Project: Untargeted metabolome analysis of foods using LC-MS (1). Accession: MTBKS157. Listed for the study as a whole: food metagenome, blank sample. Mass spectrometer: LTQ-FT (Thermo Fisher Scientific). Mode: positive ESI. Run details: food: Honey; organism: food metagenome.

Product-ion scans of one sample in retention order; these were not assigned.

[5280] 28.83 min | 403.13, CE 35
mz,intensity
385.156,100
367.908,3

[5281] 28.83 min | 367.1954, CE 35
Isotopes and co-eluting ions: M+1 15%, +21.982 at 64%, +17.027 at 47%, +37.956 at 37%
mz,intensity
350.175,100
206.002,35
299.243,20
333.028,20
332.238,19
327.243,12
204.215,12
188.001,9
205.012,9
358.656,7
296.714,7
277.051,5
287.747,5
351.169,5
277.980,5
298.241,4
263.003,4
311.244,4
178.084,4
293.876,4
242.212,3
339.230,3

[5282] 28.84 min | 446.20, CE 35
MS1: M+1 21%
mz,intensity
428.246,100
266.323,5
284.192,4
410.381,3

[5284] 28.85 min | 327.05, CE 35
mz,intensity
308.884,100
290.772,62
250.972,46
270.288,38
201.167,36
292.097,18
211.080,17
317.853,16
273.181,14
269.219,13
143.924,13
236.896,10
202.946,9
281.126,9
211.956,7
213.025,6
218.943,6
243.061,6
252.003,6
288.956,5
195.136,4
298.224,4

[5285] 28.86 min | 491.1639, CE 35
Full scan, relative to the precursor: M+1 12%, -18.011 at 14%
mz,intensity
473.177,100
455.154,70
472.308,22
329.297,15
371.190,10
203.105,7
347.121,5
310.143,5
419.193,4

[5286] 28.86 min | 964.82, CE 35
mz,intensity
946.133,100
898.801,56
802.357,50
733.558,42
642.262,33
902.347,26
933.174,21
784.256,19
349.404,13
640.384,13
782.398,12
709.557,12
722.823,12
724.538,11
493.283,9
910.334,5

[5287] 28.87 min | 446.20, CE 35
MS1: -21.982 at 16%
mz,intensity
428.255,100
284.112,9
266.283,4
437.171,4

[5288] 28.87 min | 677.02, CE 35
mz,intensity
663.364,100
659.519,58
640.533,53
514.395,50
623.453,44
668.409,41
622.503,37
658.334,33
505.559,30
611.457,28
569.309,22
628.198,21
597.236,21
647.870,21
227.934,17
575.421,15
649.891,15
536.161,12
563.246,12
334.357,11
497.415,11
376.954,10

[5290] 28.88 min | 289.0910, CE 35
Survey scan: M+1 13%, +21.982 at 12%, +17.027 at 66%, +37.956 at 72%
mz,intensity
271.138,100
280.024,47
126.945,27
253.006,25
246.770,10
210.906,8
241.024,8
169.034,7
117.000,6
225.150,6
198.965,6
228.919,5
180.995,4
243.059,4
235.288,4
217.168,4
226.940,4
145.097,3
193.019,3

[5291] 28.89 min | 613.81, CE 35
mz,intensity
595.303,100
596.385,78
577.278,52
578.029,33
476.339,32
549.372,23
523.456,20
452.057,19
586.341,19
587.206,17
433.114,14
358.221,14
451.100,14
381.270,13
289.254,12
499.501,12
466.564,12
522.317,11
557.478,10
442.308,10
354.413,10
530.402,9

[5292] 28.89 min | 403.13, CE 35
mz,intensity
385.163,100
367.218,4

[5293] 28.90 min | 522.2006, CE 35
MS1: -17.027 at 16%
mz,intensity
504.218,100
360.252,33
440.070,12
505.174,11
486.491,8
432.316,8
342.405,7
415.352,6
301.022,5
510.384,5
489.165,4
441.824,4
202.934,4
476.104,4
227.027,4
218.119,3
404.661,3
419.168,3
463.301,3

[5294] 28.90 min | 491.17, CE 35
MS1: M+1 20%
mz,intensity
473.219,100
455.192,65
329.135,24
472.499,20
203.081,14
371.080,10
311.064,5
437.092,4
353.914,3

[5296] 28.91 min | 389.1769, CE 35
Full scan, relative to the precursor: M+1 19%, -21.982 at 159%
mz,intensity
299.221,100
371.291,97
227.049,64
380.151,48
329.240,28
300.110,11
257.194,6
345.259,5
211.100,5
342.667,4
251.758,4
338.909,4
359.274,3

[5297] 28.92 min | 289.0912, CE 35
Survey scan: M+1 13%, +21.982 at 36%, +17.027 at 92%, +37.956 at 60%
mz,intensity
271.130,100
243.154,32
126.917,30
252.948,24
279.928,14
259.055,12
145.004,11
211.056,11
168.995,10
109.111,7
199.037,6
183.136,5
138.882,5
143.134,5
245.147,5
235.135,4
261.128,4
223.089,4
209.183,3

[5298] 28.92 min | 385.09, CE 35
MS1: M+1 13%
mz,intensity
367.080,100
295.018,57
349.013,48
325.079,36
277.004,28
366.403,17
259.094,11
307.025,7
375.854,6
294.346,5
350.137,4
331.041,4
336.916,4
301.093,4

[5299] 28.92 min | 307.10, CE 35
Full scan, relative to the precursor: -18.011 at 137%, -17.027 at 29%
mz,intensity
288.990,100
271.060,47
289.885,20
261.017,19
145.032,13
271.830,10
240.975,9
211.066,7
246.887,6
298.169,6
181.008,5
243.052,5
222.965,4
279.029,4

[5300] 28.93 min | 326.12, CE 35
mz,intensity
269.189,100
289.816,86
308.129,42
268.151,22
291.045,21
272.045,19
211.087,19
270.262,19
316.807,13
213.066,12
254.078,7
279.989,6
272.756,6
163.031,5
183.135,5
163.930,5
308.922,4
236.163,4
144.958,3

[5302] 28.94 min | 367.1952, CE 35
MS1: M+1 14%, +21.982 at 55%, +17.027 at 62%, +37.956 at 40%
mz,intensity
204.833,100
349.135,47
298.213,32
187.059,29
277.046,15
331.058,11
350.388,10
247.096,9
169.035,9
306.952,6
303.161,5
319.276,5
187.907,5
157.203,4
358.236,3

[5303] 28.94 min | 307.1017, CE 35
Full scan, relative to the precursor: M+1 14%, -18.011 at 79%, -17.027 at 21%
mz,intensity
289.071,100
271.005,45
261.073,32
145.001,28
289.858,19
271.995,14
279.056,13
265.335,12
252.834,11
247.066,9
242.985,9
241.174,9
228.966,7
183.056,7
162.981,6
99.045,6
235.004,6
259.129,5
211.019,5
224.274,5
225.283,5
280.253,5

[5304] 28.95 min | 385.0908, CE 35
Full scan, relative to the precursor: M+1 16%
mz,intensity
367.013,100
295.016,55
349.158,40
325.060,31
277.007,18
375.980,6
306.888,4
350.181,4
319.192,3

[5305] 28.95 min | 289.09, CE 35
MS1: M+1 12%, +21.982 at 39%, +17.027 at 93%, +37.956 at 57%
mz,intensity
271.118,100
126.954,45
280.044,26
252.993,25
211.125,9
223.077,9
242.937,8
224.983,7
201.128,7
235.127,6
208.133,6
151.128,6
199.125,6
247.032,5
227.131,5
252.271,5
144.999,5
259.303,4
245.241,4
228.968,4
152.990,3
205.222,3

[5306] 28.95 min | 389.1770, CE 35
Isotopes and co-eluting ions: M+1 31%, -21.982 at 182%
mz,intensity
299.085,100
371.207,79
227.104,54
329.224,42
380.130,41
269.173,10
342.737,6
372.338,6
347.241,5
341.180,5
362.323,4
257.172,4
330.279,4
300.301,4

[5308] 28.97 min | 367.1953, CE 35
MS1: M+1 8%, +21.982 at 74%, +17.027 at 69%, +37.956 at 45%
mz,intensity
349.194,100
204.913,69
298.181,47
187.167,25
331.041,20
276.739,17
350.189,11
247.085,11
169.095,8
357.900,8
313.152,6
306.872,5
188.082,4
301.266,4
332.065,4
203.801,4
319.144,3
229.151,3
288.922,3
262.056,3

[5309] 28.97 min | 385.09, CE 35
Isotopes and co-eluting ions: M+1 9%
mz,intensity
367.019,100
349.056,37
295.080,35
325.055,27
276.925,19
258.946,6
319.096,6
301.091,3

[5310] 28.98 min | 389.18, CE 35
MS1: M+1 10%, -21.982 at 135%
mz,intensity
298.998,100
227.088,58
371.228,53
329.184,35
380.269,31
377.172,14
372.286,9
269.248,8
224.203,5
347.072,5
257.159,4
343.359,4
274.260,4
184.940,3
341.754,3
361.002,3

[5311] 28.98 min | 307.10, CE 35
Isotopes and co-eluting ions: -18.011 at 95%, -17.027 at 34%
mz,intensity
289.018,100
289.900,26
271.022,20
253.157,12
244.997,8
241.155,7
279.019,7
271.899,7
247.032,4
209.054,4
126.914,4
224.959,3
143.166,3

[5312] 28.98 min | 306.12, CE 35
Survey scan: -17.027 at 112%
mz,intensity
289.119,100
270.817,62
180.113,17
142.036,16
126.930,9
123.922,9
222.822,8
222.175,7
215.970,5
144.884,3

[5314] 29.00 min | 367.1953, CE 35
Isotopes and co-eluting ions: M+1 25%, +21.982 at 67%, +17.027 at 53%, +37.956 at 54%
mz,intensity
205.053,100
349.154,77
298.228,31
187.048,25
247.028,13
350.165,12
169.024,12
357.882,12
276.958,11
331.044,8
301.217,7
307.067,6
318.848,4
288.997,4
279.911,4

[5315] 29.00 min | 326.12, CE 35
mz,intensity
289.759,100
272.076,56
308.198,31
269.084,28
236.048,21
211.181,18
316.964,17
270.291,11
248.313,10
317.707,10
260.167,10
280.282,8
213.244,8
273.065,6
266.851,6
251.105,5
178.210,4
290.871,4

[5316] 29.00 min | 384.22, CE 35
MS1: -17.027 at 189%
mz,intensity
349.164,100
366.102,98
366.884,37
205.146,15
306.978,15
222.021,13
341.218,11
348.024,7
198.152,7
319.311,7
293.070,6
204.238,6
324.964,3

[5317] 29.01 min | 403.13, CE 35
mz,intensity
385.236,100

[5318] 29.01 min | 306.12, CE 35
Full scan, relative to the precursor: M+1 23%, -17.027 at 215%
mz,intensity
289.081,100
270.949,79
288.346,61
179.927,26
145.117,9
127.094,8
264.076,8
215.778,7
154.902,6
142.044,6
162.963,5
297.712,5
124.099,4
270.246,3

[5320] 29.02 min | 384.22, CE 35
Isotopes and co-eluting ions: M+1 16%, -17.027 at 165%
mz,intensity
366.198,100
349.096,74
348.332,26
293.679,23
252.222,16
375.000,16
367.100,15
221.867,9
331.202,7
338.239,6
205.059,5
371.652,4
330.255,4
370.060,4
204.143,4
362.062,3
302.170,3
325.253,3

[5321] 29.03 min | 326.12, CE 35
mz,intensity
307.999,100
289.682,69
298.032,51
272.231,22
254.289,16
215.979,14
185.887,14
179.122,13
162.990,12
226.182,11
164.033,10
215.187,9
164.916,7
217.166,5
259.275,4
260.000,4

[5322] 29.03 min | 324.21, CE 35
mz,intensity
268.231,100
306.104,21
212.140,3

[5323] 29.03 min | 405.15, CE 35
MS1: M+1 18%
mz,intensity
387.212,100
385.024,96
315.368,32
345.307,22
369.069,20
363.987,11
339.067,8
211.192,7
346.195,5
388.360,4
285.221,4
129.965,3
362.816,3

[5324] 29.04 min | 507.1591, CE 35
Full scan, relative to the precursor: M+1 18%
mz,intensity
489.170,100
471.197,76
345.115,18
387.294,7
423.158,6
498.122,5

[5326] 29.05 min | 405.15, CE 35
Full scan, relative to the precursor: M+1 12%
mz,intensity
387.125,100
385.124,40
315.182,27
345.287,22
243.184,10
396.172,9
285.097,7
369.209,3

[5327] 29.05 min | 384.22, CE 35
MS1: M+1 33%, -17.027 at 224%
mz,intensity
349.120,100
366.133,88
367.093,18
205.007,13
347.876,11
222.231,10
375.080,7
325.008,7
340.318,7
212.169,6
368.393,5
237.876,5
270.111,4
289.231,3
162.968,3

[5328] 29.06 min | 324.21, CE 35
mz,intensity
268.225,100
306.188,19

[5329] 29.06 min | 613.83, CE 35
mz,intensity
595.374,100
596.306,69
579.378,40
451.676,35
452.482,30
523.726,27
433.507,20
577.438,20
559.286,19
525.333,19
586.403,15
510.940,14
310.180,14
541.078,13
260.255,13
522.720,13
493.565,12
463.089,12
518.721,11
533.368,11
456.219,10
498.275,10

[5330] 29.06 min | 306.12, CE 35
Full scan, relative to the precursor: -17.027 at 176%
mz,intensity
288.957,100
288.179,82
271.071,39
222.275,18
142.056,13
215.991,12
180.001,10
124.133,10
162.858,9
246.210,6
222.961,6
127.036,5
238.100,3
164.882,3

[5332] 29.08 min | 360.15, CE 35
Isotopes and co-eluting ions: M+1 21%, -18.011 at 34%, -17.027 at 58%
mz,intensity
324.926,100
342.027,54
314.153,22
324.179,7
180.100,6
350.888,6
288.988,5
332.164,5
162.816,5
270.138,4
181.955,3
343.149,3
198.012,3

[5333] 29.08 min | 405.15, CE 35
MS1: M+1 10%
mz,intensity
387.146,100
385.111,62
345.197,26
315.231,21
219.186,13
224.863,4
242.889,4
361.370,3

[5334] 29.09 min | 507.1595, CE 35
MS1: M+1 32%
mz,intensity
489.151,100
471.224,63
345.171,17
387.247,8
453.124,4
497.679,3

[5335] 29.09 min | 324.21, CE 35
mz,intensity
268.157,100
306.142,27
212.037,4
288.161,3

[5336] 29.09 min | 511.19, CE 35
mz,intensity
493.272,100
475.308,34
349.217,33
331.197,30
258.036,14
457.353,9
445.205,7
502.193,7
391.297,6

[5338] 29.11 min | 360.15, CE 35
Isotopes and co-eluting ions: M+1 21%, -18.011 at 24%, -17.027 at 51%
mz,intensity
324.945,100
342.068,32
313.987,27
336.200,12
196.800,11
270.265,11
351.170,10
332.256,7
300.103,7
181.986,7
296.017,5
288.949,4
197.908,4
180.173,4

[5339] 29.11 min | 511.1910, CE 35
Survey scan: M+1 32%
mz,intensity
493.165,100
349.266,35
475.343,28
331.176,24
457.280,7
258.130,6
445.242,5
292.129,4

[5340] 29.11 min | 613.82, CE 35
mz,intensity
596.504,100
316.775,62
565.526,53
595.223,46
579.250,45
553.488,32
451.680,27
571.283,26
524.578,22
522.660,15
577.134,11
566.412,11
515.180,10
444.228,9
554.138,7
408.477,7
416.470,5
604.904,5
437.270,4

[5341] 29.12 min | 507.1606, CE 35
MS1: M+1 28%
mz,intensity
489.241,100
471.222,62
345.249,14
387.191,12
453.056,6
327.883,5
347.090,5
423.336,4

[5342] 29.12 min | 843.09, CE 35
mz,intensity
662.558,100
753.496,89
807.525,80
771.504,71
824.887,64
595.635,57
783.433,53
788.434,47
758.336,44
719.080,43
780.104,30
429.234,28
824.217,27
540.679,17
825.565,16
679.195,15
592.387,10
816.648,10
476.494,10
759.436,9
806.586,8

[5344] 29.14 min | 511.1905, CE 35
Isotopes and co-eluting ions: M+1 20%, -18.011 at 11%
mz,intensity
493.229,100
349.343,43
331.195,41
475.203,41
348.727,9
258.074,7
457.099,6
501.956,6
391.311,5
445.146,4
439.272,4
419.816,4
427.396,3

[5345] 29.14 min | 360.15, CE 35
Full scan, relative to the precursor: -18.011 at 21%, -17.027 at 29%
mz,intensity
325.059,100
342.232,68
314.222,39
324.382,21
332.310,13
288.809,8
182.191,7
179.993,5
295.946,4
270.229,4
351.201,4
198.146,3

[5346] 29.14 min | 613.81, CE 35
mz,intensity
595.282,100
596.317,67
578.221,21
577.271,17
585.164,13
601.439,11
604.413,10
316.202,10
569.338,9
532.365,8
463.805,8
542.394,8
247.185,8
553.567,8
388.215,7
559.492,6
560.149,6
506.320,6
466.669,6
512.286,6
433.214,6
530.258,6

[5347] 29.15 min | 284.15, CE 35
mz,intensity
266.222,100

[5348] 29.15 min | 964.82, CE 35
mz,intensity
925.935,100
943.843,87
471.232,34
910.534,31
770.426,19
803.368,9

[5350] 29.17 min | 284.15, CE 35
mz,intensity
266.213,100

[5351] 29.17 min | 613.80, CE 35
mz,intensity
596.223,100
595.088,81
577.310,41
532.918,24
570.354,23
578.315,20
566.277,20
567.547,19
480.091,15
586.896,15
421.217,14
273.984,12
484.430,11
590.984,10
586.290,10
384.311,10
451.356,9
514.542,9
452.356,9
559.057,9
550.818,8
397.293,8
